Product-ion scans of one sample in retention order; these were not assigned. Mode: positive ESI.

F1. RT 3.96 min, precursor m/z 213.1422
<peaks>
  [213.140]=15
  [197.113]=7
  [195.132]=14
  [179.101]=9
  [177.084]=5
  [149.940]=5
  [145.043]=26
  [131.028]=12
  [130.049]=6
  [129.048]=100
  [127.032]=17
  [113.017]=31
  [112.042]=7
  [111.038]=75
  [100.022]=10
  [95.007]=25
  [90.904]=5
  [84.959]=13
</peaks>

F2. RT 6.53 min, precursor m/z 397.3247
<peaks>
  [381.301]=5
  [380.314]=26
  [379.315]=100
  [296.297]=23
  [154.058]=7
  [115.961]=5
</peaks>

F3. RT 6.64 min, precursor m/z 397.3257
<peaks>
  [381.316]=11
  [380.317]=50
  [379.314]=100
  [167.067]=4
  [115.961]=5
  [83.087]=5
</peaks>

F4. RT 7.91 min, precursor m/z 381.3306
<peaks>
  [381.330]=100
  [365.296]=12
  [363.313]=14
  [347.283]=5
  [145.043]=24
  [129.047]=33
  [127.032]=5
  [111.037]=18
</peaks>

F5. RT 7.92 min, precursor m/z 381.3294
<peaks>
  [381.330]=100
  [366.301]=3
  [365.294]=5
  [363.321]=17
  [347.285]=4
  [345.275]=3
  [185.886]=4
  [151.076]=3
  [147.025]=3
  [145.043]=18
  [131.022]=3
  [130.050]=3
  [129.048]=18
  [128.032]=3
  [127.032]=9
  [113.018]=7
  [112.041]=6
  [111.038]=10
</peaks>

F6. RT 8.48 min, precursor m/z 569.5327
<peaks>
  [569.535]=100
  [567.268]=6
  [566.618]=6
  [551.522]=16
  [439.231]=5
  [331.301]=7
  [317.253]=7
  [295.116]=5
  [239.231]=6
  [184.889]=5
</peaks>

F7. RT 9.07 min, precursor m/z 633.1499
<peaks>
  [633.150]=100
  [373.094]=2
  [358.067]=2
  [357.066]=8
  [356.070]=3
  [355.068]=1
  [341.023]=1
  [301.063]=2
  [300.061]=2
  [299.062]=3
  [287.004]=2
  [285.011]=3
  [283.051]=2
  [281.055]=2
  [268.002]=1
  [226.048]=1
  [225.041]=2
  [223.064]=4
</peaks>

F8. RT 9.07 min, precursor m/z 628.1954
<peaks>
  [429.094]=12
  [371.100]=20
  [359.028]=13
  [357.067]=22
  [356.070]=25
  [355.069]=100
  [341.022]=14
  [300.061]=8
  [299.062]=34
  [286.011]=9
  [285.008]=25
  [281.049]=25
  [266.998]=17
  [225.043]=18
  [224.063]=13
  [223.064]=41
  [167.056]=9
  [73.047]=12
</peaks>

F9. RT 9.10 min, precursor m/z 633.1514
<peaks>
  [633.149]=100
  [631.312]=4
  [369.187]=5
  [358.086]=4
  [357.066]=4
  [356.064]=6
  [355.072]=10
  [343.015]=6
  [299.060]=4
  [287.012]=5
  [279.118]=4
  [235.130]=4
  [227.044]=4
  [223.065]=6
  [209.085]=5
</peaks>

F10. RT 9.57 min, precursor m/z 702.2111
<peaks>
  [429.088]=26
  [372.103]=11
  [371.098]=10
  [360.029]=11
  [359.029]=32
  [357.066]=17
  [356.071]=35
  [355.071]=100
  [341.016]=17
  [299.061]=29
  [297.080]=10
  [285.010]=18
  [282.051]=10
  [281.052]=20
  [225.043]=12
  [224.065]=8
  [223.064]=26
  [149.045]=9
</peaks>

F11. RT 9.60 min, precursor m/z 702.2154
<peaks>
  [431.088]=18
  [429.094]=22
  [371.097]=37
  [360.021]=18
  [359.028]=38
  [356.072]=22
  [355.068]=100
  [355.038]=31
  [341.021]=39
  [299.060]=43
  [285.009]=54
  [281.050]=18
  [266.998]=20
  [225.050]=22
  [224.063]=18
  [223.061]=55
  [209.077]=20
  [73.047]=20
</peaks>

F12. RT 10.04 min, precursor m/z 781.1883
<peaks>
  [781.187]=100
  [431.079]=2
  [430.089]=1
  [373.098]=3
  [372.099]=1
  [361.025]=2
  [359.029]=2
  [358.071]=1
  [357.068]=3
  [356.068]=4
  [355.070]=4
  [343.015]=2
  [300.064]=1
  [299.059]=2
  [297.077]=1
  [239.091]=2
  [225.063]=1
  [223.066]=2
</peaks>

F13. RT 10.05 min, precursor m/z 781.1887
<peaks>
  [781.186]=100
  [373.100]=3
  [372.100]=2
  [361.030]=2
  [359.029]=1
  [358.071]=2
  [357.065]=7
  [356.072]=4
  [355.073]=6
  [300.062]=2
  [299.058]=2
  [281.054]=1
  [266.996]=2
  [224.064]=2
  [223.064]=3
  [167.053]=1
  [123.040]=2
  [73.046]=1
</peaks>

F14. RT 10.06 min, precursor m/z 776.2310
<peaks>
  [445.119]=13
  [429.089]=19
  [373.087]=13
  [371.104]=22
  [360.030]=15
  [359.029]=31
  [357.070]=23
  [356.071]=41
  [355.072]=100
  [341.019]=21
  [300.059]=14
  [299.063]=48
  [297.081]=16
  [285.010]=31
  [281.052]=21
  [267.000]=10
  [223.065]=31
  [149.046]=13
</peaks>

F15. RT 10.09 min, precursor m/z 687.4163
<peaks>
  [687.416]=100
  [685.558]=6
  [685.439]=46
  [685.364]=4
  [684.549]=4
  [628.524]=3
  [311.148]=3
  [249.106]=3
  [237.108]=4
  [197.081]=3
  [195.097]=3
  [177.088]=4
  [123.042]=3
</peaks>

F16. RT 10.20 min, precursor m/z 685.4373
<peaks>
  [685.440]=100
  [683.432]=13
  [683.336]=7
  [385.179]=7
  [381.184]=6
  [336.216]=5
  [323.135]=6
  [295.152]=11
  [283.112]=5
  [237.106]=6
  [209.077]=6
  [197.079]=17
  [193.085]=9
  [137.060]=5
  [123.040]=9
  [82.946]=6
</peaks>

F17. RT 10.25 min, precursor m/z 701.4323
<peaks>
  [701.432]=100
  [699.571]=6
  [699.364]=4
  [698.990]=6
  [698.486]=6
  [698.335]=4
  [641.516]=5
  [341.157]=4
  [299.077]=6
  [271.117]=4
  [197.073]=6
  [193.083]=4
  [181.048]=4
  [137.060]=4
  [123.080]=3
  [123.041]=5
</peaks>

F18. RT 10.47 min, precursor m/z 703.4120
<peaks>
  [703.406]=45
  [701.582]=7
  [701.415]=12
  [701.334]=8
  [700.598]=8
  [685.399]=9
  [672.390]=64
  [671.385]=100
  [647.348]=9
  [646.383]=6
  [645.362]=29
  [483.232]=18
  [357.148]=7
  [251.126]=8
  [251.090]=7
  [181.084]=17
  [137.054]=7
  [123.040]=12
</peaks>

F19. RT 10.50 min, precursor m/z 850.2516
<peaks>
  [445.120]=13
  [430.088]=10
  [429.088]=27
  [373.096]=11
  [372.100]=12
  [371.100]=40
  [360.032]=10
  [359.028]=34
  [357.068]=18
  [356.071]=43
  [355.071]=100
  [341.018]=17
  [300.064]=9
  [299.062]=39
  [285.009]=22
  [281.050]=18
  [225.045]=10
  [223.064]=17
</peaks>

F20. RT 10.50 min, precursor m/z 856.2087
<peaks>
  [856.210]=100
  [431.081]=7
  [373.097]=8
  [372.108]=7
  [371.093]=4
  [362.028]=6
  [361.020]=4
  [360.031]=4
  [359.064]=4
  [359.026]=4
  [358.066]=4
  [357.070]=27
  [356.075]=10
  [355.070]=16
  [301.060]=5
  [286.013]=5
  [223.064]=7
  [149.045]=4
</peaks>

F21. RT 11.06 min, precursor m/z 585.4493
<peaks>
  [585.448]=100
  [583.454]=3
  [583.357]=5
  [583.283]=3
  [582.363]=6
  [529.382]=5
  [281.132]=3
  [251.088]=3
  [237.109]=4
  [209.078]=3
  [181.083]=3
  [175.035]=4
  [158.962]=3
  [137.056]=4
  [123.042]=4
  [107.965]=2
  [97.064]=2
  [80.950]=4
</peaks>

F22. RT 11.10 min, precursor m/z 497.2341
<peaks>
  [495.293]=100
  [494.569]=26
  [494.318]=14
  [371.165]=9
  [289.142]=7
  [237.108]=12
  [235.133]=8
  [221.113]=15
  [209.077]=18
  [197.076]=7
  [191.067]=7
  [191.031]=6
  [181.083]=16
  [179.105]=9
  [163.074]=8
  [158.964]=12
  [140.070]=10
  [123.040]=13
</peaks>

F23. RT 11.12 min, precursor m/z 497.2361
<peaks>
  [497.239]=7
  [495.567]=5
  [495.294]=100
  [494.564]=9
  [494.317]=13
  [437.238]=5
  [349.198]=4
  [295.150]=5
  [277.140]=5
  [237.110]=5
  [223.093]=5
  [193.081]=5
  [158.964]=7
  [140.069]=5
  [123.042]=13
</peaks>

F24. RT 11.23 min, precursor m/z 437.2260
<peaks>
  [435.199]=100
  [379.172]=37
  [371.164]=86
  [349.188]=32
  [339.186]=30
  [335.148]=32
  [323.145]=41
  [237.105]=43
  [235.098]=39
  [209.078]=51
  [197.080]=39
  [195.096]=30
  [193.085]=58
  [191.067]=31
  [162.997]=49
  [123.041]=88
  [107.968]=37
  [64.978]=32
</peaks>

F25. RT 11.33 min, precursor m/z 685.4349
<peaks>
  [685.435]=100
</peaks>

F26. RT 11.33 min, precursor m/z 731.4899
<peaks>
  [688.444]=24
  [687.442]=100
  [686.438]=24
  [607.391]=8
  [551.325]=8
  [495.266]=8
  [69.045]=22
</peaks>

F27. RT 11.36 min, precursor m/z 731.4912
<peaks>
  [688.444]=15
  [687.443]=100
  [686.435]=25
  [607.391]=5
  [551.327]=7
  [495.268]=5
  [69.046]=19
</peaks>

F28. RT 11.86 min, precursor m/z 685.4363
<peaks>
  [685.436]=100
  [683.633]=2
  [683.441]=5
  [683.320]=2
  [425.108]=2
  [343.227]=4
  [323.144]=3
  [226.951]=7
  [216.924]=4
  [175.033]=2
  [158.964]=2
  [140.068]=5
  [135.005]=2
  [123.043]=3
  [80.950]=2
  [64.974]=2
</peaks>

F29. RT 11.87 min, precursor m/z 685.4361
<peaks>
  [685.434]=100
  [683.643]=3
  [683.441]=5
  [683.390]=2
  [683.343]=2
  [682.629]=2
  [343.216]=3
  [323.151]=2
  [294.938]=3
  [237.106]=3
  [226.950]=5
  [216.920]=6
  [209.079]=3
  [203.037]=2
  [158.962]=3
  [140.068]=4
  [137.058]=2
  [123.042]=2
</peaks>

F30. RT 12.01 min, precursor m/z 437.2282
<peaks>
  [437.234]=100
  [435.302]=8
  [435.220]=22
  [435.191]=16
  [298.974]=7
  [267.113]=5
  [251.087]=6
  [237.115]=9
  [209.082]=7
  [193.084]=7
  [175.037]=7
  [163.071]=7
  [162.999]=9
  [147.009]=6
  [139.072]=6
  [123.041]=9
  [109.065]=6
  [90.977]=8
</peaks>

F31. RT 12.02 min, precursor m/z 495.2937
<peaks>
  [495.293]=100
  [493.314]=68
  [493.227]=21
  [437.212]=8
  [373.185]=8
  [357.146]=11
  [295.110]=8
  [294.943]=7
  [226.949]=18
  [209.085]=7
  [207.101]=7
  [179.067]=9
  [162.999]=18
  [158.965]=41
  [156.987]=7
  [123.042]=10
  [97.062]=6
  [90.975]=24
</peaks>

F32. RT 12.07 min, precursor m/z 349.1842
<peaks>
  [349.185]=100
  [347.165]=18
  [293.136]=12
  [291.151]=5
  [270.059]=7
  [268.073]=6
  [235.097]=8
  [213.012]=7
  [209.080]=6
  [179.067]=5
  [90.977]=8
  [82.946]=5
  [80.948]=7
</peaks>

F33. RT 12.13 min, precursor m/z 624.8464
<peaks>
  [623.031]=19
  [622.027]=100
  [540.004]=12
  [477.990]=5
  [475.991]=4
  [226.951]=26
  [218.919]=6
  [216.922]=24
  [158.964]=16
  [90.976]=5
</peaks>

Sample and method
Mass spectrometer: maXis
Study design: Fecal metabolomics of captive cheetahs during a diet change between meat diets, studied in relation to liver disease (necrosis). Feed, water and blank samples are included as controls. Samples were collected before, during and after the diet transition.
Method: C18 positive ESI maXis
Run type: blank
Project: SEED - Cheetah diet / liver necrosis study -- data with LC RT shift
